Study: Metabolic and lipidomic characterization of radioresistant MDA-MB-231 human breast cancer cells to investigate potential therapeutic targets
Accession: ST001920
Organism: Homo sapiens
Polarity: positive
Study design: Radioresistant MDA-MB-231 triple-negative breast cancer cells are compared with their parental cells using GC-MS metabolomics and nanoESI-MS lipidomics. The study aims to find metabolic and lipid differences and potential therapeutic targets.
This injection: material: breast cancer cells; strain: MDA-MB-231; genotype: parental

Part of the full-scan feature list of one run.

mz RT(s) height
803.6 99 6.0e4
802.3 99 6.0e4
800.9 99 5.8e4
819.1 99 5.5e4
761.6 99 5.1e4
1010.7 99 4.9e4
802.0 99 4.8e4
800.3 99 3.5e4
734.8 99 3.1e4
802.6 99 7.0e4
1009.1 99 3.6e4
1009.4 99 3.1e4
1014.3 99 3.1e4
1011.8 100 1.1e5
787.3 100 7.0e4
801.6 100 6.1e4
804.5 100 4.5e4
758.8 100 3.3e4
732.5 101 5.2e4
507.5 101 4.7e4
782.5 102 3.1e4
760.6 102 1.1e5
802.9 102 1.0e5
1012.2 102 8.9e4
803.4 102 8.6e4
787.2 102 7.5e4
1010.8 102 6.4e4
732.6 102 5.6e4
507.6 102 5.5e4
818.8 102 4.8e4
801.4 102 4.5e4
788.6 102 4.4e4
820.2 102 3.8e4
800.1 102 3.6e4
758.5 102 3.6e4
824.3 102 3.3e4
1011.3 102 1.3e5
786.6 102 9.1e4
801.2 102 7.8e4
800.5 102 5.0e4
817.1 102 3.5e4
788.9 102 3.2e4
784.7 102 3.3e4
734.5 102 3.2e4
788.0 104 4.1e4
800.3 104 3.6e4
786.1 104 3.2e4
610.9 105 3.3e4
614.9 105 3.1e4
758.6 105 4.0e4
611.2 105 3.8e4
822.6 105 3.2e4
733.6 105 3.1e4
1012.5 105 7.7e4
1010.9 105 7.6e4
802.2 105 5.1e4
1009.3 105 4.3e4
819.3 105 4.2e4
760.6 106 1.0e5
786.9 106 8.2e4
732.6 106 6.3e4
746.5 106 3.2e4
578.3 106 3.1e4
609.3 106 3.6e4
593.3 106 3.4e4
595.6 106 3.1e4
805.7 107 3.2e4
760.3 108 3.5e4
762.4 109 3.4e4
1010.5 110 4.6e4
801.8 110 4.5e4
802.8 110 7.4e4
802.6 110 5.1e4
800.5 110 5.0e4
804.3 110 4.7e4
818.3 110 3.8e4
819.7 110 3.2e4
1011.4 110 1.3e5
760.6 110 9.1e4
802.3 110 6.8e4
786.5 110 6.7e4
786.2 110 5.5e4
803.7 110 5.1e4
1010.2 110 3.4e4
611.1 110 3.1e4
801.1 111 6.2e4
804.1 111 4.7e4
801.5 111 4.1e4
762.6 112 4.2e4
804.8 112 4.2e4
761.8 112 4.2e4
506.6 112 1.1e5
800.8 112 5.6e4
734.7 112 3.7e4
758.7 112 3.4e4
746.6 112 3.4e4
784.5 112 3.1e4
819.4 112 4.9e4
818.7 112 4.5e4
733.6 112 3.1e4
